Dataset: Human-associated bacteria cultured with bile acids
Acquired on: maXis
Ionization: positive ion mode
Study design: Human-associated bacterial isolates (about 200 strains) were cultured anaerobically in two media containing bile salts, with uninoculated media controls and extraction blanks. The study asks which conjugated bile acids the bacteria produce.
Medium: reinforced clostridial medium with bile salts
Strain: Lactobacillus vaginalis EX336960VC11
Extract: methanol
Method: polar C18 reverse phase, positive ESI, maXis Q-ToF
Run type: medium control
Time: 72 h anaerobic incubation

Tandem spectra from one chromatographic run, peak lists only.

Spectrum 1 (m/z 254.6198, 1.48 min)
<pre>
Mz 84.0260 relInt 484
Mz 84.0594 relInt 80
Mz 84.9401 relInt 60
Mz 85.0463 relInt 64
Mz 86.0766 relInt 323
Mz 96.0267 relInt 83
Mz 110.0544 relInt 999
Mz 112.0724 relInt 92
Mz 115.0714 relInt 75
Mz 120.0658 relInt 76
Mz 129.0834 relInt 63
Mz 137.0455 relInt 61
Mz 138.0543 relInt 74
Mz 143.1024 relInt 98
Mz 156.0643 relInt 71
Mz 157.0948 relInt 61
Mz 163.0766 relInt 64
Mz 181.0861 relInt 72
Mz 192.0555 relInt 59
Mz 227.1009 relInt 135
Mz 228.1033 relInt 74
Mz 234.1127 relInt 73
</pre>

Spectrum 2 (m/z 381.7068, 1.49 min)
<pre>
Mz 84.0601 relInt 187
Mz 86.0761 relInt 92
Mz 110.0537 relInt 152
Mz 129.0852 relInt 270
Mz 136.0598 relInt 999
Mz 137.0629 relInt 149
Mz 156.0614 relInt 189
Mz 171.0685 relInt 72
Mz 181.0865 relInt 139
Mz 186.1105 relInt 71
Mz 187.0956 relInt 150
Mz 197.1184 relInt 91
Mz 202.0726 relInt 87
Mz 211.1041 relInt 82
Mz 215.1285 relInt 363
Mz 229.1210 relInt 72
Mz 240.0840 relInt 79
Mz 240.1279 relInt 136
Mz 262.1124 relInt 71
Mz 295.1601 relInt 70
Mz 297.1343 relInt 75
Mz 380.1926 relInt 103
</pre>

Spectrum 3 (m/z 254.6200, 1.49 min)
<pre>
Mz 84.0255 relInt 489
Mz 84.0595 relInt 168
Mz 85.0266 relInt 46
Mz 86.0757 relInt 255
Mz 110.0535 relInt 999
Mz 111.0512 relInt 53
Mz 120.0625 relInt 41
Mz 122.0559 relInt 61
Mz 122.0809 relInt 40
Mz 129.0847 relInt 113
Mz 143.1017 relInt 141
Mz 156.0637 relInt 135
Mz 166.0514 relInt 100
Mz 173.0824 relInt 41
Mz 175.1097 relInt 63
Mz 181.0914 relInt 70
Mz 195.0943 relInt 112
Mz 209.0929 relInt 90
Mz 210.1101 relInt 109
Mz 211.1133 relInt 45
Mz 227.1002 relInt 206
Mz 251.1440 relInt 39
</pre>

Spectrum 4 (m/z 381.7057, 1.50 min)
<pre>
Mz 84.0247 relInt 54
Mz 84.0602 relInt 71
Mz 86.0427 relInt 53
Mz 86.0776 relInt 143
Mz 91.0362 relInt 68
Mz 110.0541 relInt 109
Mz 119.0318 relInt 66
Mz 128.0933 relInt 47
Mz 129.0863 relInt 491
Mz 136.0605 relInt 999
Mz 147.0282 relInt 84
Mz 156.0622 relInt 173
Mz 181.0851 relInt 87
Mz 184.0918 relInt 47
Mz 209.0794 relInt 76
Mz 215.1268 relInt 241
Mz 227.1060 relInt 91
Mz 239.1409 relInt 88
Mz 240.1274 relInt 101
Mz 297.1379 relInt 66
Mz 343.2289 relInt 83
Mz 380.1909 relInt 81
</pre>

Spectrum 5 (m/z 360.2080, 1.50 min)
<pre>
Mz 84.0609 relInt 243
Mz 86.0392 relInt 312
Mz 86.0766 relInt 999
Mz 87.0801 relInt 79
Mz 100.0576 relInt 79
Mz 102.0370 relInt 91
Mz 110.0512 relInt 66
Mz 112.0688 relInt 68
Mz 120.0620 relInt 71
Mz 129.0860 relInt 298
Mz 130.0335 relInt 117
Mz 148.0465 relInt 320
Mz 156.0623 relInt 97
Mz 169.0861 relInt 71
Mz 183.1041 relInt 72
Mz 185.1512 relInt 334
Mz 189.0732 relInt 364
Mz 225.0819 relInt 70
Mz 229.1049 relInt 66
Mz 247.1029 relInt 198
Mz 255.1345 relInt 73
Mz 306.6821 relInt 66
</pre>

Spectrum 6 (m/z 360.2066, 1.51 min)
<pre>
Mz 84.0251 relInt 128
Mz 84.0609 relInt 263
Mz 86.0396 relInt 116
Mz 86.0769 relInt 999
Mz 101.0530 relInt 48
Mz 110.0529 relInt 41
Mz 129.0858 relInt 170
Mz 133.0439 relInt 38
Mz 148.0453 relInt 143
Mz 155.0672 relInt 44
Mz 155.1005 relInt 52
Mz 157.0924 relInt 36
Mz 175.1057 relInt 41
Mz 183.1352 relInt 75
Mz 185.1521 relInt 164
Mz 186.1578 relInt 75
Mz 187.0969 relInt 37
Mz 189.0742 relInt 116
Mz 189.1171 relInt 35
Mz 216.1360 relInt 43
Mz 244.1210 relInt 65
Mz 247.1236 relInt 62
</pre>

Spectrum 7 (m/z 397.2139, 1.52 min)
<pre>
Mz 86.0781 relInt 236
Mz 102.0350 relInt 141
Mz 110.0531 relInt 999
Mz 129.0877 relInt 168
Mz 132.0864 relInt 371
Mz 152.0570 relInt 164
Mz 155.0670 relInt 337
Mz 156.0616 relInt 242
Mz 182.0681 relInt 295
Mz 185.0447 relInt 123
Mz 186.1056 relInt 133
Mz 197.0897 relInt 147
Mz 209.0881 relInt 192
Mz 215.1342 relInt 159
Mz 227.1022 relInt 168
Mz 233.1358 relInt 131
Mz 241.1328 relInt 170
Mz 245.1311 relInt 121
Mz 256.1335 relInt 119
Mz 295.1502 relInt 141
Mz 297.1376 relInt 170
Mz 298.1199 relInt 147
</pre>

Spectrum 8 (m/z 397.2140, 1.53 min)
<pre>
Mz 84.0606 relInt 206
Mz 86.0386 relInt 153
Mz 86.0772 relInt 106
Mz 110.0538 relInt 999
Mz 112.0965 relInt 71
Mz 115.0682 relInt 101
Mz 120.0641 relInt 70
Mz 129.0867 relInt 255
Mz 138.0546 relInt 68
Mz 141.0915 relInt 145
Mz 143.1013 relInt 81
Mz 147.0587 relInt 83
Mz 155.0668 relInt 166
Mz 156.0471 relInt 127
Mz 176.0721 relInt 121
Mz 185.0459 relInt 100
Mz 210.0966 relInt 87
Mz 215.1264 relInt 100
Mz 217.1071 relInt 83
Mz 227.1038 relInt 238
Mz 311.1539 relInt 117
Mz 341.1789 relInt 79
</pre>

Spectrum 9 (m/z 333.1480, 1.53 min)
<pre>
Mz 84.0252 relInt 256
Mz 84.0606 relInt 147
Mz 86.0760 relInt 999
Mz 102.0359 relInt 524
Mz 110.0576 relInt 119
Mz 127.0691 relInt 116
Mz 129.0865 relInt 648
Mz 130.0331 relInt 107
Mz 131.0609 relInt 133
Mz 132.0643 relInt 181
Mz 136.0230 relInt 88
Mz 136.0608 relInt 84
Mz 145.0457 relInt 97
Mz 157.0482 relInt 160
Mz 157.0844 relInt 75
Mz 159.0766 relInt 836
Mz 170.0464 relInt 141
Mz 171.0500 relInt 85
Mz 188.0737 relInt 111
Mz 201.0770 relInt 140
Mz 215.1260 relInt 171
Mz 282.1142 relInt 109
</pre>

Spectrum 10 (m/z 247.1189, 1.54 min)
<pre>
Mz 84.0595 relInt 114
Mz 86.0773 relInt 999
Mz 87.0811 relInt 58
Mz 96.0612 relInt 53
Mz 99.0767 relInt 73
Mz 104.0358 relInt 61
Mz 110.0534 relInt 100
Mz 115.0355 relInt 57
Mz 116.0529 relInt 139
Mz 120.0658 relInt 66
Mz 129.0848 relInt 70
Mz 132.0847 relInt 304
Mz 133.0926 relInt 57
Mz 141.0855 relInt 61
Mz 143.1029 relInt 96
Mz 150.0764 relInt 57
Mz 154.0539 relInt 70
Mz 184.0836 relInt 60
Mz 189.1133 relInt 55
Mz 190.1167 relInt 58
Mz 199.0996 relInt 75
Mz 201.1088 relInt 65
</pre>

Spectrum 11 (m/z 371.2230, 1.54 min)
<pre>
Mz 83.0406 relInt 131
Mz 84.0262 relInt 190
Mz 84.0604 relInt 999
Mz 86.0788 relInt 428
Mz 110.0539 relInt 204
Mz 115.0707 relInt 149
Mz 116.0601 relInt 143
Mz 129.0464 relInt 157
Mz 129.0880 relInt 342
Mz 130.0705 relInt 433
Mz 130.0916 relInt 128
Mz 143.1025 relInt 115
Mz 147.0979 relInt 237
Mz 155.0697 relInt 133
Mz 165.1154 relInt 130
Mz 173.0789 relInt 114
Mz 197.1163 relInt 698
Mz 246.0636 relInt 117
Mz 251.1073 relInt 114
Mz 260.1831 relInt 120
Mz 352.1384 relInt 120
Mz 371.2276 relInt 825
</pre>

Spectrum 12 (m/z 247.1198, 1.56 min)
<pre>
Mz 84.0621 relInt 73
Mz 86.0770 relInt 999
Mz 87.0365 relInt 55
Mz 87.0799 relInt 143
Mz 93.0289 relInt 57
Mz 110.0543 relInt 135
Mz 113.0572 relInt 55
Mz 116.0527 relInt 325
Mz 118.0513 relInt 57
Mz 122.0202 relInt 49
Mz 129.0885 relInt 109
Mz 130.0482 relInt 49
Mz 132.0863 relInt 121
Mz 153.0538 relInt 48
Mz 155.1038 relInt 170
Mz 160.0868 relInt 73
Mz 170.9772 relInt 56
Mz 175.1160 relInt 66
Mz 183.0993 relInt 78
Mz 184.1023 relInt 68
Mz 201.1145 relInt 148
Mz 215.1104 relInt 48
</pre>

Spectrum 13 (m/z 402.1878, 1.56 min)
<pre>
Mz 84.0246 relInt 597
Mz 84.0619 relInt 999
Mz 127.0688 relInt 407
Mz 129.0879 relInt 374
Mz 130.0373 relInt 391
Mz 155.0700 relInt 220
Mz 157.0804 relInt 260
Mz 185.0775 relInt 819
Mz 194.1057 relInt 244
Mz 195.1378 relInt 253
Mz 197.1133 relInt 241
Mz 217.0709 relInt 241
Mz 217.1076 relInt 367
Mz 221.1184 relInt 253
Mz 223.1295 relInt 334
Mz 235.0979 relInt 211
Mz 258.1315 relInt 232
Mz 320.1925 relInt 277
Mz 332.1369 relInt 398
Mz 350.1946 relInt 220
Mz 373.1652 relInt 405
Mz 386.1937 relInt 206
</pre>

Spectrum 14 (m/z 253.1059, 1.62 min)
<pre>
Mz 84.0250 relInt 63
Mz 84.0610 relInt 144
Mz 85.0670 relInt 44
Mz 86.0763 relInt 250
Mz 91.0350 relInt 98
Mz 98.0407 relInt 59
Mz 103.0356 relInt 59
Mz 104.0399 relInt 44
Mz 105.0508 relInt 73
Mz 110.0545 relInt 437
Mz 120.0641 relInt 999
Mz 121.0661 relInt 53
Mz 131.0339 relInt 60
Mz 143.1020 relInt 46
Mz 146.0509 relInt 48
Mz 146.0804 relInt 56
Mz 166.0458 relInt 83
Mz 166.0729 relInt 130
Mz 195.1003 relInt 68
Mz 205.0392 relInt 54
Mz 227.1023 relInt 45
Mz 251.1312 relInt 72
</pre>

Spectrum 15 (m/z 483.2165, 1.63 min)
<pre>
Mz 86.0771 relInt 128
Mz 110.0534 relInt 160
Mz 129.0842 relInt 115
Mz 131.1006 relInt 196
Mz 148.0460 relInt 300
Mz 155.0674 relInt 266
Mz 156.0638 relInt 84
Mz 157.0863 relInt 83
Mz 164.0930 relInt 97
Mz 171.0589 relInt 82
Mz 174.0786 relInt 112
Mz 185.0832 relInt 129
Mz 187.0605 relInt 104
Mz 187.0988 relInt 128
Mz 199.0944 relInt 110
Mz 217.0707 relInt 80
Mz 242.1346 relInt 80
Mz 245.1014 relInt 999
Mz 295.1378 relInt 75
Mz 464.1656 relInt 129
Mz 465.0869 relInt 85
Mz 480.2145 relInt 95
</pre>

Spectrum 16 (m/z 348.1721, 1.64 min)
<pre>
Mz 84.0607 relInt 350
Mz 86.0773 relInt 250
Mz 110.0528 relInt 999
Mz 115.0685 relInt 199
Mz 129.0516 relInt 211
Mz 129.0854 relInt 273
Mz 130.0343 relInt 570
Mz 136.0624 relInt 188
Mz 147.0609 relInt 559
Mz 161.0523 relInt 203
Mz 166.0711 relInt 201
Mz 185.1551 relInt 194
Mz 189.0740 relInt 386
Mz 207.0755 relInt 333
Mz 227.0924 relInt 305
Mz 244.1203 relInt 213
Mz 252.0990 relInt 374
Mz 291.1126 relInt 384
Mz 303.1094 relInt 284
Mz 303.1665 relInt 186
Mz 321.1231 relInt 480
Mz 339.1386 relInt 433
</pre>

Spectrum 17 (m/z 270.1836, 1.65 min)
<pre>
Mz 84.0620 relInt 184
Mz 85.0217 relInt 54
Mz 86.0772 relInt 151
Mz 98.0422 relInt 197
Mz 110.0499 relInt 72
Mz 112.0663 relInt 75
Mz 113.0926 relInt 55
Mz 129.0875 relInt 58
Mz 130.0416 relInt 69
Mz 136.0472 relInt 149
Mz 138.1128 relInt 121
Mz 141.0880 relInt 106
Mz 143.1034 relInt 84
Mz 155.0689 relInt 67
Mz 166.1067 relInt 125
Mz 167.1140 relInt 90
Mz 183.1367 relInt 385
Mz 184.1453 relInt 60
Mz 211.1332 relInt 999
Mz 212.1359 relInt 87
Mz 253.1568 relInt 132
Mz 270.1851 relInt 173
</pre>

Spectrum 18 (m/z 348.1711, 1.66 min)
<pre>
Mz 84.0627 relInt 135
Mz 86.0782 relInt 327
Mz 110.0538 relInt 999
Mz 111.0553 relInt 124
Mz 129.0847 relInt 236
Mz 130.0342 relInt 180
Mz 147.0587 relInt 378
Mz 171.0629 relInt 144
Mz 189.0782 relInt 121
Mz 199.1054 relInt 118
Mz 207.0752 relInt 244
Mz 227.0934 relInt 160
Mz 244.1162 relInt 179
Mz 252.0993 relInt 458
Mz 267.1201 relInt 119
Mz 291.1074 relInt 194
Mz 293.1294 relInt 117
Mz 294.1122 relInt 119
Mz 303.1089 relInt 156
Mz 304.0930 relInt 135
Mz 321.1259 relInt 210
Mz 339.1359 relInt 517
</pre>

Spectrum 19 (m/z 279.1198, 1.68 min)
<pre>
Mz 84.0600 relInt 42
Mz 91.0351 relInt 256
Mz 110.0524 relInt 39
Mz 112.0047 relInt 34
Mz 114.0377 relInt 59
Mz 116.0532 relInt 449
Mz 119.0320 relInt 318
Mz 120.0641 relInt 109
Mz 130.0158 relInt 53
Mz 136.0601 relInt 999
Mz 137.0639 relInt 63
Mz 175.0730 relInt 68
Mz 182.0487 relInt 32
Mz 200.0574 relInt 100
</pre>

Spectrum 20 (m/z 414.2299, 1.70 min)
<pre>
Mz 84.0243 relInt 184
Mz 86.0407 relInt 276
Mz 86.0772 relInt 296
Mz 112.0695 relInt 192
Mz 114.0373 relInt 112
Mz 120.0638 relInt 129
Mz 127.0706 relInt 621
Mz 129.0860 relInt 172
Mz 130.0350 relInt 521
Mz 136.0594 relInt 230
Mz 143.1020 relInt 179
Mz 147.0614 relInt 370
Mz 155.0669 relInt 999
Mz 159.0619 relInt 134
Mz 175.1052 relInt 161
Mz 187.0937 relInt 491
Mz 199.0969 relInt 115
Mz 231.1120 relInt 135
Mz 244.1210 relInt 182
Mz 260.1506 relInt 142
Mz 268.1545 relInt 253
Mz 286.1372 relInt 184
</pre>

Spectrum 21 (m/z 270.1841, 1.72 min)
<pre>
Mz 84.0608 relInt 79
Mz 86.0776 relInt 72
Mz 98.0415 relInt 268
Mz 110.0500 relInt 36
Mz 113.0903 relInt 98
Mz 120.0641 relInt 38
Mz 138.1127 relInt 108
Mz 141.0882 relInt 84
Mz 166.1083 relInt 125
Mz 183.1364 relInt 681
Mz 184.1401 relInt 47
Mz 211.1324 relInt 999
Mz 212.1360 relInt 95
Mz 225.1615 relInt 52
Mz 253.1560 relInt 46
Mz 270.1822 relInt 242
</pre>

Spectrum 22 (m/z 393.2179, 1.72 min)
<pre>
Mz 84.0627 relInt 137
Mz 85.0648 relInt 108
Mz 86.0781 relInt 105
Mz 129.0865 relInt 361
Mz 153.0542 relInt 100
Mz 160.0654 relInt 112
Mz 164.0934 relInt 368
Mz 168.0862 relInt 302
Mz 184.0532 relInt 110
Mz 194.1047 relInt 135
Mz 196.0809 relInt 103
Mz 196.1243 relInt 168
Mz 212.1137 relInt 199
Mz 221.1293 relInt 117
Mz 230.1283 relInt 999
Mz 231.1553 relInt 195
Mz 244.1080 relInt 116
Mz 254.1496 relInt 104
Mz 309.1726 relInt 865
Mz 355.1862 relInt 156
Mz 357.1914 relInt 149
Mz 357.2171 relInt 108
</pre>

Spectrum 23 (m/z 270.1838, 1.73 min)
<pre>
Mz 86.0777 relInt 84
Mz 98.0407 relInt 193
Mz 112.0685 relInt 42
Mz 113.0896 relInt 40
Mz 138.1128 relInt 38
Mz 141.0867 relInt 115
Mz 166.1093 relInt 101
Mz 183.1362 relInt 571
Mz 184.1396 relInt 50
Mz 210.1482 relInt 32
Mz 211.1325 relInt 999
Mz 212.1384 relInt 120
Mz 253.1562 relInt 71
Mz 270.1843 relInt 289
</pre>

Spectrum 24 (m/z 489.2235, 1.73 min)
<pre>
Mz 86.0766 relInt 315
Mz 101.0517 relInt 217
Mz 129.0857 relInt 287
Mz 130.0328 relInt 204
Mz 147.0640 relInt 182
Mz 171.0989 relInt 193
Mz 187.0594 relInt 321
Mz 187.0908 relInt 167
Mz 201.1158 relInt 221
Mz 203.0898 relInt 999
Mz 215.1253 relInt 163
Mz 217.0700 relInt 324
Mz 225.1150 relInt 169
Mz 242.1392 relInt 297
Mz 245.0686 relInt 460
Mz 245.1035 relInt 582
Mz 246.0723 relInt 184
Mz 246.1075 relInt 260
Mz 262.1250 relInt 198
Mz 357.1686 relInt 196
Mz 372.1795 relInt 224
Mz 373.1661 relInt 300
</pre>

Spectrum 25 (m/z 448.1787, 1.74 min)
<pre>
Mz 86.0770 relInt 260
Mz 101.0551 relInt 167
Mz 102.0381 relInt 157
Mz 112.0585 relInt 307
Mz 130.0331 relInt 417
Mz 130.0455 relInt 429
Mz 141.0873 relInt 163
Mz 147.0600 relInt 173
Mz 159.0787 relInt 999
Mz 170.0457 relInt 728
Mz 197.1154 relInt 161
Mz 215.1042 relInt 173
Mz 217.1157 relInt 292
Mz 222.1183 relInt 155
Mz 227.1239 relInt 165
Mz 228.1270 relInt 155
Mz 245.0616 relInt 241
Mz 262.0920 relInt 191
Mz 285.0782 relInt 317
Mz 288.1934 relInt 188
Mz 310.1278 relInt 169
Mz 330.2059 relInt 559
</pre>

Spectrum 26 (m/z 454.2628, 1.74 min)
<pre>
Mz 84.0619 relInt 539
Mz 98.0397 relInt 270
Mz 104.0353 relInt 157
Mz 110.0528 relInt 174
Mz 112.0640 relInt 167
Mz 127.0715 relInt 209
Mz 128.0900 relInt 183
Mz 129.0868 relInt 999
Mz 147.1016 relInt 160
Mz 155.0672 relInt 251
Mz 169.1209 relInt 167
Mz 186.1037 relInt 202
Mz 187.0961 relInt 268
Mz 215.1271 relInt 513
Mz 216.1279 relInt 160
Mz 217.1232 relInt 205
Mz 219.0988 relInt 268
Mz 226.1034 relInt 237
Mz 242.1292 relInt 195
Mz 255.1395 relInt 214
Mz 275.1277 relInt 179
Mz 454.2592 relInt 160
</pre>

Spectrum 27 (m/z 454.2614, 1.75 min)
<pre>
Mz 84.0623 relInt 137
Mz 86.0762 relInt 117
Mz 102.0374 relInt 158
Mz 110.0525 relInt 171
Mz 112.0588 relInt 118
Mz 127.0765 relInt 98
Mz 129.0849 relInt 670
Mz 130.0908 relInt 101
Mz 152.0450 relInt 99
Mz 175.0986 relInt 101
Mz 186.1100 relInt 117
Mz 198.0948 relInt 115
Mz 199.0579 relInt 96
Mz 215.1282 relInt 999
Mz 227.0973 relInt 103
Mz 230.1074 relInt 96
Mz 230.1273 relInt 113
Mz 240.1250 relInt 163
Mz 254.1372 relInt 183
Mz 315.0677 relInt 98
Mz 436.2494 relInt 96
Mz 454.2619 relInt 123
</pre>

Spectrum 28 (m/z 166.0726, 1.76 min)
<pre>
Mz 77.0195 relInt 48
Mz 84.9406 relInt 481
Mz 84.9971 relInt 33
Mz 91.0353 relInt 52
Mz 93.0508 relInt 44
Mz 102.9513 relInt 41
Mz 103.0363 relInt 495
Mz 104.0369 relInt 32
Mz 106.0454 relInt 52
Mz 119.9571 relInt 41
Mz 120.0638 relInt 999
Mz 121.0675 relInt 75
</pre>

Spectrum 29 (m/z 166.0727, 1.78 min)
<pre>
Mz 77.0181 relInt 50
Mz 79.0315 relInt 40
Mz 84.9401 relInt 352
Mz 90.9266 relInt 34
Mz 91.0353 relInt 109
Mz 92.0432 relInt 63
Mz 102.0271 relInt 32
Mz 103.0365 relInt 547
Mz 104.0408 relInt 52
Mz 107.0365 relInt 53
Mz 109.9903 relInt 40
Mz 118.9467 relInt 30
Mz 120.0630 relInt 999
Mz 121.0598 relInt 35
</pre>

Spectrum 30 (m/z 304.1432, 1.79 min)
<pre>
Mz 84.0258 relInt 186
Mz 84.0604 relInt 508
Mz 86.0772 relInt 999
Mz 96.0542 relInt 120
Mz 110.0584 relInt 116
Mz 120.0642 relInt 187
Mz 129.0831 relInt 158
Mz 132.0867 relInt 397
Mz 133.0883 relInt 160
Mz 143.1031 relInt 255
Mz 144.1050 relInt 133
Mz 145.0439 relInt 269
Mz 155.0714 relInt 127
Mz 159.0741 relInt 133
Mz 159.0959 relInt 240
Mz 173.0419 relInt 136
Mz 189.1114 relInt 178
Mz 215.0703 relInt 106
Mz 215.9675 relInt 197
Mz 245.1104 relInt 140
Mz 270.1745 relInt 120
Mz 304.1463 relInt 120
</pre>

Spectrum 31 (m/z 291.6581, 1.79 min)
<pre>
Mz 84.0241 relInt 742
Mz 84.0584 relInt 249
Mz 86.0404 relInt 246
Mz 86.0766 relInt 565
Mz 110.0527 relInt 961
Mz 120.0648 relInt 348
Mz 129.0514 relInt 364
Mz 129.0859 relInt 999
Mz 131.0682 relInt 300
Mz 132.0845 relInt 396
Mz 138.0479 relInt 182
Mz 143.1041 relInt 442
Mz 155.0645 relInt 198
Mz 159.0637 relInt 241
Mz 173.1162 relInt 335
Mz 183.1366 relInt 214
Mz 215.1262 relInt 876
Mz 219.1204 relInt 262
Mz 226.1433 relInt 236
Mz 240.1267 relInt 455
Mz 244.1308 relInt 212
Mz 244.1516 relInt 270
</pre>

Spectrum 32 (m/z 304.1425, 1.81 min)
<pre>
Mz 81.0169 relInt 100
Mz 84.0628 relInt 261
Mz 86.0767 relInt 999
Mz 87.0837 relInt 97
Mz 99.0364 relInt 188
Mz 110.0537 relInt 166
Mz 114.0749 relInt 175
Mz 127.0342 relInt 108
Mz 128.0170 relInt 239
Mz 129.0837 relInt 208
Mz 132.0894 relInt 306
Mz 136.0580 relInt 145
Mz 143.1022 relInt 283
Mz 145.0444 relInt 268
Mz 159.0989 relInt 330
Mz 180.0380 relInt 97
Mz 180.0830 relInt 94
Mz 196.0832 relInt 91
Mz 199.0317 relInt 86
Mz 215.0768 relInt 116
Mz 217.1208 relInt 102
Mz 245.1176 relInt 133
</pre>

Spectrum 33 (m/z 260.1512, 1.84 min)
<pre>
Mz 82.0353 relInt 98
Mz 83.0449 relInt 116
Mz 84.0253 relInt 167
Mz 84.0604 relInt 214
Mz 86.0772 relInt 999
Mz 98.9583 relInt 92
Mz 110.0532 relInt 229
Mz 112.0716 relInt 141
Mz 124.0711 relInt 122
Mz 132.0876 relInt 552
Mz 138.0545 relInt 107
Mz 142.0368 relInt 128
Mz 143.1037 relInt 272
Mz 143.1387 relInt 92
Mz 147.1021 relInt 148
Mz 154.9966 relInt 90
Mz 163.0876 relInt 90
Mz 180.0270 relInt 86
Mz 181.0947 relInt 161
Mz 189.1130 relInt 351
Mz 200.1207 relInt 86
Mz 209.1208 relInt 103
</pre>

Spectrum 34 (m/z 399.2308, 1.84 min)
<pre>
Mz 84.0246 relInt 250
Mz 84.0616 relInt 310
Mz 86.0768 relInt 490
Mz 110.0546 relInt 315
Mz 115.0702 relInt 207
Mz 116.0522 relInt 444
Mz 120.0582 relInt 180
Mz 127.0685 relInt 199
Mz 129.0883 relInt 687
Mz 136.0617 relInt 487
Mz 152.0561 relInt 183
Mz 155.0679 relInt 498
Mz 157.0935 relInt 170
Mz 158.0787 relInt 479
Mz 166.0768 relInt 199
Mz 175.1065 relInt 412
Mz 187.0967 relInt 399
Mz 197.1155 relInt 999
Mz 209.0930 relInt 275
Mz 244.1197 relInt 207
Mz 315.1257 relInt 194
Mz 399.2311 relInt 659
</pre>

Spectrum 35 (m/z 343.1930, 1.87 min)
<pre>
Mz 84.0616 relInt 450
Mz 86.0400 relInt 108
Mz 86.0772 relInt 121
Mz 102.0356 relInt 110
Mz 112.0682 relInt 119
Mz 120.0621 relInt 102
Mz 127.0708 relInt 999
Mz 128.0701 relInt 141
Mz 129.0851 relInt 300
Mz 130.0680 relInt 178
Mz 150.0512 relInt 119
Mz 155.0666 relInt 556
Mz 171.0591 relInt 146
Mz 173.0789 relInt 180
Mz 177.0860 relInt 157
Mz 183.1342 relInt 130
Mz 187.0634 relInt 106
Mz 197.0844 relInt 113
Mz 228.1282 relInt 106
Mz 230.1009 relInt 183
Mz 244.1591 relInt 110
Mz 280.1542 relInt 122
</pre>

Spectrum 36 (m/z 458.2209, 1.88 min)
<pre>
Mz 84.0242 relInt 251
Mz 84.0622 relInt 214
Mz 86.0421 relInt 366
Mz 102.0368 relInt 173
Mz 116.0560 relInt 267
Mz 127.0686 relInt 275
Mz 129.0832 relInt 230
Mz 130.0898 relInt 207
Mz 141.0838 relInt 175
Mz 187.0973 relInt 999
Mz 197.1170 relInt 199
Mz 203.0477 relInt 225
Mz 213.0749 relInt 235
Mz 215.1282 relInt 165
Mz 216.1319 relInt 167
Mz 227.0558 relInt 157
Mz 227.0939 relInt 162
Mz 230.1026 relInt 502
Mz 231.0846 relInt 228
Mz 245.1106 relInt 154
Mz 275.1278 relInt 165
Mz 326.0027 relInt 152
</pre>

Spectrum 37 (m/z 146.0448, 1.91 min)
<pre>
Mz 77.0182 relInt 38
Mz 82.0417 relInt 30
Mz 84.0239 relInt 37
Mz 84.0614 relInt 32
Mz 84.9398 relInt 31
Mz 90.0291 relInt 66
Mz 91.0348 relInt 999
Mz 92.0378 relInt 82
Mz 100.9158 relInt 37
Mz 103.0396 relInt 46
Mz 113.0151 relInt 44
Mz 115.0367 relInt 221
Mz 116.0468 relInt 78
Mz 117.0409 relInt 421
Mz 118.0470 relInt 814
Mz 118.9228 relInt 35
Mz 141.0427 relInt 31
Mz 142.0549 relInt 34
Mz 143.0572 relInt 310
Mz 144.0632 relInt 279
Mz 146.0467 relInt 49
</pre>

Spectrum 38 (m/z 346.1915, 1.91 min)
<pre>
Mz 84.0251 relInt 143
Mz 84.0618 relInt 208
Mz 86.0423 relInt 120
Mz 86.0762 relInt 263
Mz 101.0533 relInt 132
Mz 102.0357 relInt 358
Mz 126.0378 relInt 146
Mz 127.0715 relInt 141
Mz 129.0844 relInt 161
Mz 132.0860 relInt 120
Mz 144.0511 relInt 139
Mz 155.0670 relInt 138
Mz 156.0882 relInt 198
Mz 157.0843 relInt 195
Mz 171.0641 relInt 145
Mz 173.1159 relInt 153
Mz 183.1039 relInt 430
Mz 188.0593 relInt 137
Mz 189.0753 relInt 238
Mz 201.1114 relInt 999
Mz 205.0880 relInt 154
Mz 217.0731 relInt 144
</pre>

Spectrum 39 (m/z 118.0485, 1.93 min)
<pre>
Mz 77.0180 relInt 47
Mz 81.0139 relInt 30
Mz 88.9124 relInt 31
Mz 89.0197 relInt 162
Mz 90.0289 relInt 108
Mz 91.0346 relInt 999
Mz 92.0368 relInt 71
Mz 96.0236 relInt 40
Mz 103.0360 relInt 146
Mz 115.0491 relInt 48
Mz 116.0392 relInt 51
Mz 118.0485 relInt 480
</pre>

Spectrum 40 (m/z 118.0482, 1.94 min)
<pre>
Mz 89.0205 relInt 144
Mz 90.0254 relInt 74
Mz 91.0350 relInt 999
Mz 92.0372 relInt 151
Mz 93.0413 relInt 33
Mz 103.0339 relInt 66
Mz 115.0378 relInt 41
Mz 116.0412 relInt 103
Mz 118.0490 relInt 418
</pre>

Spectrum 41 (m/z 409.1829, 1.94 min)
<pre>
Mz 144.0645 relInt 79
Mz 146.0456 relInt 260
Mz 159.0750 relInt 71
Mz 188.0578 relInt 999
Mz 189.0606 relInt 192
Mz 205.0845 relInt 165
</pre>

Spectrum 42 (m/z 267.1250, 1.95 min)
<pre>
Mz 75.0421 relInt 60
Mz 82.0364 relInt 39
Mz 84.0611 relInt 115
Mz 86.0782 relInt 38
Mz 91.0354 relInt 52
Mz 98.0403 relInt 71
Mz 110.0515 relInt 113
Mz 112.0639 relInt 36
Mz 120.0635 relInt 999
Mz 121.0660 relInt 42
Mz 130.0496 relInt 40
Mz 136.0452 relInt 56
Mz 137.0281 relInt 44
Mz 141.1010 relInt 40
Mz 146.0451 relInt 144
Mz 149.0494 relInt 63
Mz 158.0817 relInt 55
Mz 166.0748 relInt 281
Mz 167.0742 relInt 35
Mz 179.0875 relInt 42
Mz 188.0594 relInt 85
Mz 211.1295 relInt 96
</pre>

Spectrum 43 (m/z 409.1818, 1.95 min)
<pre>
Mz 129.0878 relInt 35
Mz 132.0639 relInt 35
Mz 144.0631 relInt 44
Mz 146.0450 relInt 224
Mz 159.0773 relInt 109
Mz 188.0577 relInt 999
Mz 189.0617 relInt 119
Mz 205.0862 relInt 160
</pre>

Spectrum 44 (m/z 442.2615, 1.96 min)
<pre>
Mz 84.0616 relInt 153
Mz 86.0776 relInt 407
Mz 120.0635 relInt 51
Mz 127.0699 relInt 105
Mz 129.0510 relInt 69
Mz 129.0891 relInt 57
Mz 133.0437 relInt 216
Mz 155.0712 relInt 112
Mz 156.0672 relInt 49
Mz 171.0630 relInt 106
Mz 181.0903 relInt 59
Mz 183.1357 relInt 101
Mz 185.1514 relInt 218
Mz 187.0977 relInt 105
Mz 188.0583 relInt 128
Mz 213.0764 relInt 229
Mz 213.1536 relInt 54
Mz 230.1028 relInt 999
Mz 231.1073 relInt 219
Mz 245.1028 relInt 58
Mz 255.1355 relInt 62
Mz 329.1839 relInt 51
</pre>

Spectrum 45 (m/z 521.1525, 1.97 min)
<pre>
Mz 84.0238 relInt 177
Mz 102.0378 relInt 105
Mz 130.0341 relInt 219
Mz 146.0112 relInt 999
Mz 148.0427 relInt 78
Mz 173.0751 relInt 67
Mz 173.1165 relInt 103
Mz 188.0572 relInt 163
Mz 195.1031 relInt 78
Mz 204.0849 relInt 57
Mz 217.0519 relInt 395
Mz 226.1073 relInt 69
Mz 241.0694 relInt 121
Mz 241.1414 relInt 55
Mz 242.0768 relInt 62
Mz 245.0474 relInt 301
Mz 255.1236 relInt 79
Mz 259.0810 relInt 131
Mz 286.1311 relInt 63
Mz 300.1470 relInt 92
Mz 347.2081 relInt 71
Mz 436.2123 relInt 58
</pre>

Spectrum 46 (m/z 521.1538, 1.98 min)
<pre>
Mz 84.0246 relInt 184
Mz 86.0384 relInt 96
Mz 86.0766 relInt 86
Mz 100.0026 relInt 210
Mz 102.0351 relInt 151
Mz 105.0521 relInt 75
Mz 110.0590 relInt 95
Mz 127.0715 relInt 96
Mz 129.0850 relInt 197
Mz 130.0325 relInt 110
Mz 146.0109 relInt 999
Mz 152.0432 relInt 79
Mz 164.0971 relInt 102
Mz 171.0659 relInt 87
Mz 188.0601 relInt 116
Mz 217.0514 relInt 657
Mz 241.0764 relInt 280
Mz 245.0484 relInt 357
Mz 259.0807 relInt 387
Mz 268.1129 relInt 77
Mz 358.7934 relInt 86
Mz 446.5388 relInt 77
</pre>

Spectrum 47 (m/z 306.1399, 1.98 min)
<pre>
Mz 84.0259 relInt 100
Mz 84.0611 relInt 98
Mz 86.0772 relInt 130
Mz 87.0073 relInt 59
Mz 91.0365 relInt 97
Mz 98.0406 relInt 268
Mz 120.0626 relInt 133
Mz 129.0860 relInt 551
Mz 132.0839 relInt 98
Mz 133.0167 relInt 99
Mz 136.0465 relInt 200
Mz 145.0800 relInt 86
Mz 150.0430 relInt 79
Mz 175.0706 relInt 105
Mz 176.0793 relInt 62
Mz 188.0618 relInt 64
Mz 200.0932 relInt 252
Mz 217.1224 relInt 612
Mz 244.1336 relInt 142
Mz 245.1179 relInt 999
Mz 246.1231 relInt 119
Mz 304.1711 relInt 325
</pre>

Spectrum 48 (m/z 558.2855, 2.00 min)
<pre>
Mz 84.0242 relInt 140
Mz 86.0393 relInt 345
Mz 86.0776 relInt 417
Mz 114.0500 relInt 172
Mz 127.0699 relInt 292
Mz 129.0868 relInt 285
Mz 130.0323 relInt 175
Mz 143.0710 relInt 225
Mz 166.0740 relInt 190
Mz 171.0626 relInt 999
Mz 189.1011 relInt 152
Mz 198.1154 relInt 142
Mz 201.1060 relInt 192
Mz 247.1020 relInt 914
Mz 256.1663 relInt 210
Mz 258.0989 relInt 177
Mz 261.1610 relInt 160
Mz 284.1504 relInt 260
Mz 304.1215 relInt 227
Mz 368.2006 relInt 157
Mz 417.1767 relInt 387
Mz 430.2269 relInt 607
</pre>

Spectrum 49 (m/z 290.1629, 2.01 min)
<pre>
Mz 84.0249 relInt 226
Mz 84.0602 relInt 322
Mz 86.0769 relInt 999
Mz 93.0269 relInt 124
Mz 102.0379 relInt 133
Mz 110.0546 relInt 419
Mz 116.0549 relInt 213
Mz 124.0755 relInt 175
Mz 129.0884 relInt 567
Mz 131.0667 relInt 310
Mz 132.0865 relInt 955
Mz 137.0700 relInt 127
Mz 139.0701 relInt 232
Mz 143.1015 relInt 727
Mz 150.0493 relInt 217
Mz 162.0444 relInt 114
Mz 174.0081 relInt 244
Mz 189.1155 relInt 167
Mz 203.0369 relInt 145
Mz 204.1178 relInt 114
Mz 214.9716 relInt 145
Mz 281.1660 relInt 131
</pre>

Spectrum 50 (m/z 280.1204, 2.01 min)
<pre>
Mz 84.0600 relInt 102
Mz 86.0749 relInt 37
Mz 91.0348 relInt 60
Mz 92.0392 relInt 34
Mz 103.0360 relInt 43
Mz 110.0535 relInt 92
Mz 120.0642 relInt 999
Mz 121.0700 relInt 39
Mz 129.0849 relInt 74
Mz 130.0367 relInt 81
Mz 149.0536 relInt 31
Mz 166.0727 relInt 371
Mz 167.0771 relInt 87
Mz 175.0736 relInt 140
Mz 177.0891 relInt 62
Mz 192.0263 relInt 39
Mz 200.0549 relInt 45
Mz 233.0964 relInt 30
Mz 235.0953 relInt 59
Mz 257.0381 relInt 33
</pre>

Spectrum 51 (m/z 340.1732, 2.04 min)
<pre>
Mz 86.0406 relInt 301
Mz 110.0547 relInt 999
Mz 116.0528 relInt 200
Mz 120.0644 relInt 681
Mz 127.0719 relInt 237
Mz 130.0341 relInt 260
Mz 147.0621 relInt 293
Mz 148.0447 relInt 188
Mz 155.0758 relInt 546
Mz 158.0786 relInt 177
Mz 175.1066 relInt 304
Mz 177.0892 relInt 188
Mz 227.0931 relInt 394
Mz 244.1604 relInt 222
Mz 249.0899 relInt 646
Mz 260.1280 relInt 219
Mz 266.1154 relInt 998
Mz 288.1057 relInt 211
Mz 305.1288 relInt 348
Mz 323.1359 relInt 534
Mz 324.1385 relInt 204
Mz 326.1423 relInt 282
</pre>

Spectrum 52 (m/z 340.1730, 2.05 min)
<pre>
Mz 84.0246 relInt 171
Mz 84.0613 relInt 152
Mz 86.0402 relInt 170
Mz 86.0770 relInt 280
Mz 110.0543 relInt 999
Mz 120.0639 relInt 422
Mz 127.0711 relInt 178
Mz 147.0635 relInt 269
Mz 155.0790 relInt 650
Mz 177.0962 relInt 146
Mz 188.0583 relInt 226
Mz 227.0906 relInt 261
Mz 244.1182 relInt 243
Mz 249.0895 relInt 241
Mz 266.1171 relInt 900
Mz 271.1641 relInt 165
Mz 287.1201 relInt 150
Mz 288.1010 relInt 339
Mz 305.1279 relInt 440
Mz 306.1115 relInt 150
Mz 317.0421 relInt 168
Mz 323.1383 relInt 397
</pre>

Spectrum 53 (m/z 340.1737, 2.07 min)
<pre>
Mz 84.0235 relInt 107
Mz 86.0400 relInt 126
Mz 86.0767 relInt 139
Mz 110.0534 relInt 999
Mz 120.0630 relInt 158
Mz 130.0348 relInt 172
Mz 147.0612 relInt 405
Mz 155.0775 relInt 312
Mz 158.0769 relInt 103
Mz 177.0902 relInt 93
Mz 186.0739 relInt 186
Mz 220.1047 relInt 84
Mz 227.0918 relInt 281
Mz 244.1186 relInt 362
Mz 248.1014 relInt 143
Mz 249.0870 relInt 94
Mz 266.1142 relInt 592
Mz 267.1203 relInt 83
Mz 287.1185 relInt 121
Mz 288.1031 relInt 310
Mz 305.1274 relInt 402
Mz 323.1352 relInt 478
</pre>

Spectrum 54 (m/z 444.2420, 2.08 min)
<pre>
Mz 86.0774 relInt 751
Mz 87.0812 relInt 62
Mz 102.0351 relInt 94
Mz 110.0534 relInt 63
Mz 112.0713 relInt 61
Mz 130.0336 relInt 120
Mz 131.0367 relInt 73
Mz 133.0465 relInt 181
Mz 147.0633 relInt 342
Mz 173.1142 relInt 151
Mz 180.1006 relInt 70
Mz 183.0997 relInt 67
Mz 198.1137 relInt 83
Mz 201.1122 relInt 76
Mz 212.0909 relInt 62
Mz 213.0802 relInt 188
Mz 214.0769 relInt 115
Mz 227.0897 relInt 107
Mz 230.1039 relInt 842
Mz 231.1040 relInt 169
Mz 244.1203 relInt 999
Mz 245.1257 relInt 185
</pre>

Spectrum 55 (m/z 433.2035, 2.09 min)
<pre>
Mz 84.0617 relInt 80
Mz 86.0743 relInt 37
Mz 102.0385 relInt 41
Mz 112.0692 relInt 41
Mz 118.0460 relInt 40
Mz 127.0691 relInt 66
Mz 129.0851 relInt 88
Mz 144.0631 relInt 125
Mz 146.0447 relInt 254
Mz 147.0491 relInt 83
Mz 155.0705 relInt 41
Mz 157.0804 relInt 77
Mz 159.0773 relInt 73
Mz 170.0406 relInt 38
Mz 171.0660 relInt 58
Mz 173.0486 relInt 37
Mz 188.0576 relInt 999
Mz 189.0608 relInt 138
Mz 201.1101 relInt 47
Mz 205.0862 relInt 232
Mz 206.0888 relInt 46
Mz 248.0231 relInt 36
</pre>

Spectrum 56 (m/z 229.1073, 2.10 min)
<pre>
Mz 84.0250 relInt 687
Mz 86.0766 relInt 848
Mz 110.0536 relInt 30
Mz 116.0536 relInt 999
Mz 118.0699 relInt 38
Mz 129.0875 relInt 50
Mz 138.0768 relInt 37
Mz 183.0976 relInt 72
</pre>

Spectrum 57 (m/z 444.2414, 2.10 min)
<pre>
Mz 84.0228 relInt 47
Mz 86.0417 relInt 41
Mz 86.0773 relInt 284
Mz 115.0693 relInt 35
Mz 127.0725 relInt 44
Mz 129.0861 relInt 40
Mz 130.0359 relInt 89
Mz 133.0425 relInt 31
Mz 147.0609 relInt 605
Mz 148.0653 relInt 33
Mz 173.1157 relInt 176
Mz 185.1537 relInt 67
Mz 213.0763 relInt 130
Mz 226.1006 relInt 43
Mz 227.0925 relInt 122
Mz 230.1037 relInt 499
Mz 231.1080 relInt 50
Mz 244.1196 relInt 999
Mz 245.1194 relInt 113
</pre>

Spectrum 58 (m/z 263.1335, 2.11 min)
<pre>
Mz 83.0374 relInt 35
Mz 84.0250 relInt 346
Mz 84.0624 relInt 90
Mz 85.9862 relInt 34
Mz 86.0769 relInt 999
Mz 102.0362 relInt 43
Mz 104.0359 relInt 112
Mz 110.0534 relInt 138
Mz 120.0623 relInt 74
Mz 129.0864 relInt 106
Mz 130.0689 relInt 104
Mz 133.0002 relInt 46
Mz 133.0149 relInt 67
Mz 139.0408 relInt 43
Mz 147.0959 relInt 75
Mz 150.0537 relInt 36
Mz 157.1177 relInt 90
Mz 167.0705 relInt 127
Mz 188.0580 relInt 65
Mz 192.1208 relInt 35
Mz 195.0640 relInt 155
Mz 244.1561 relInt 47
</pre>

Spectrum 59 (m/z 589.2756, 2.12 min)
<pre>
Mz 155.1035 relInt 59
Mz 187.0959 relInt 517
Mz 197.1183 relInt 87
Mz 198.0759 relInt 145
Mz 202.0696 relInt 562
Mz 203.0632 relInt 61
Mz 257.1164 relInt 123
Mz 258.1051 relInt 67
Mz 259.0947 relInt 162
Mz 268.0830 relInt 115
Mz 269.0888 relInt 55
Mz 275.1266 relInt 105
Mz 285.1112 relInt 999
Mz 286.1149 relInt 208
Mz 286.1693 relInt 52
Mz 303.1229 relInt 378
Mz 304.1308 relInt 112
Mz 356.1838 relInt 131
Mz 375.1808 relInt 53
Mz 384.1849 relInt 171
Mz 385.1655 relInt 69
Mz 402.1837 relInt 79
</pre>

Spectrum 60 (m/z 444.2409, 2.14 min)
<pre>
Mz 84.0258 relInt 44
Mz 86.0773 relInt 195
Mz 129.0867 relInt 33
Mz 130.0338 relInt 216
Mz 133.0434 relInt 45
Mz 147.0612 relInt 772
Mz 148.0616 relInt 43
Mz 173.1147 relInt 255
Mz 174.1183 relInt 36
Mz 185.1539 relInt 38
Mz 201.1087 relInt 32
Mz 213.0754 relInt 56
Mz 227.0917 relInt 160
Mz 230.1021 relInt 185
Mz 244.1182 relInt 999
Mz 245.1232 relInt 133
</pre>
